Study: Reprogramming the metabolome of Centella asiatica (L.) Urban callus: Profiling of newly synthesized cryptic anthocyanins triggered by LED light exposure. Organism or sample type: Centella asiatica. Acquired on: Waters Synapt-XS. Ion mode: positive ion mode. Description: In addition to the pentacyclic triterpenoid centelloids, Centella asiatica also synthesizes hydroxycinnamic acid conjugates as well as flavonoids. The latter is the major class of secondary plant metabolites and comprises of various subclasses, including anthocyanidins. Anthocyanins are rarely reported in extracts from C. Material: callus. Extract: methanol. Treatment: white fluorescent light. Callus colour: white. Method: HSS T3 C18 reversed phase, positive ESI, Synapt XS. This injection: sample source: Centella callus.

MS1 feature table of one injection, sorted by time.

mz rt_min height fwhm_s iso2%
387.212 7.19 5.2e2 2 -
225.145 7.19 3.4e2 3 -
697.213 7.19 2.2e2 1 -
396.187 7.19 5.8e2 3 -
305.095 7.19 5.4e2 3 -
158.017 7.20 2.5e2 11 -
283.202 7.20 1.9e2 3 -
441.146 7.20 3.8e2 4 -
311.110 7.20 2.1e2 3 -
295.111 7.21 2.1e2 2 -
224.150 7.21 4.0e2 13 -
181.065 7.21 3.2e2 3 -
1070.327 7.21 2.8e2 5 -
354.312 7.21 1.9e2 3 -
247.189 7.21 4.2e2 5 -
1070.289 7.21 2.6e2 2 -
400.256 7.21 2.1e2 2 -
340.200 7.22 3.3e2 1 -
369.151 7.22 3.8e2 2 -
1070.302 7.22 2.3e2 8 -
194.135 7.23 2.4e2 3 -
280.120 7.23 3.4e2 6 -
1070.348 7.23 2.0e2 7 -
1069.297 7.23 5.0e2 6 -
642.219 7.23 4.5e2 3 -
531.211 7.23 3.4e2 2 -
418.168 7.24 3.5e2 3 -
418.176 7.24 3.6e2 2 -
627.208 7.24 3.3e2 2 -
531.202 7.24 2.0e2 3 -
1069.280 7.24 2.5e2 3 -
261.147 7.24 2.0e2 3 -
238.175 7.25 4.5e2 3 -
423.128 7.25 2.2e2 3 -
396.189 7.25 5.2e2 3 -
257.115 7.25 2.5e2 3 -
194.138 7.25 2.3e2 4 -
390.212 7.25 2.3e2 1 -
300.231 7.25 2.2e2 3 -
395.178 7.25 2.2e2 1 -
193.105 7.26 3.0e2 3 -
241.178 7.26 2.2e2 1 -
450.161 7.27 2.2e2 3 -
305.188 7.27 2.2e2 3 -
392.264 7.27 2.4e2 3 -
303.138 7.27 2.3e2 2 -
312.219 7.28 4.3e2 4 -
428.221 7.28 2.4e2 2 -
312.224 7.29 5.4e2 3 -
354.319 7.29 2.7e2 5 -
334.173 7.29 3.4e2 2 -
516.261 7.30 5.8e2 3 -
227.106 7.30 3.9e2 2 -
411.130 7.30 2.1e2 3 -
441.276 7.31 5.9e2 18 -
305.182 7.31 2.4e2 2 -
163.055 7.31 3.1e2 2 -
194.135 7.31 2.6e2 2 -
280.126 7.31 2.3e2 4 -
224.149 7.31 2.9e2 6 -
331.166 7.32 1.9e2 2 -
350.197 7.32 1.9e2 2 -
349.183 7.32 5.8e2 3 -
191.011 7.32 2.8e2 15 -
350.185 7.32 2.7e2 2 -
231.071 7.32 2.5e2 4 -
349.180 7.32 5.6e2 3 -
384.221 7.32 5.0e2 3 -
225.146 7.32 2.6e2 3 -
354.317 7.32 2.2e2 4 -
245.209 7.34 5.0e2 3 -
195.048 7.34 3.8e2 2 -
171.167 7.34 2.9e2 11 -
467.263 7.34 2.1e2 2 -
443.123 7.34 5.4e2 1 -
457.156 7.34 3.0e2 2 -
158.017 7.34 2.1e2 5 -
465.110 7.35 3.0e2 1 -
434.165 7.35 4.3e2 3 -
517.259 7.35 2.1e2 3 -
357.112 7.35 2.1e2 2 -
330.563 7.35 1.9e2 2 -
375.157 7.35 1.9e2 3 -
171.164 7.36 2.3e2 3 -
516.259 7.37 6.5e2 3 -
360.161 7.37 3.0e2 2 -
355.206 7.37 3.0e2 3 -
434.157 7.38 3.0e2 2 -
428.252 7.38 2.3e2 3 -
187.145 7.39 2.3e2 9 -
163.054 7.40 2.0e2 2 -
441.144 7.40 6.2e2 3 -
247.191 7.41 2.3e2 6 -
441.278 7.42 4.6e2 2 -
263.165 7.42 3.6e2 3 -
171.164 7.42 2.9e2 3 -
277.144 7.42 5.9e2 2 -
783.232 7.42 4.3e2 4 -
231.136 7.43 5.1e2 2 -
427.197 7.43 5.3e2 2 -
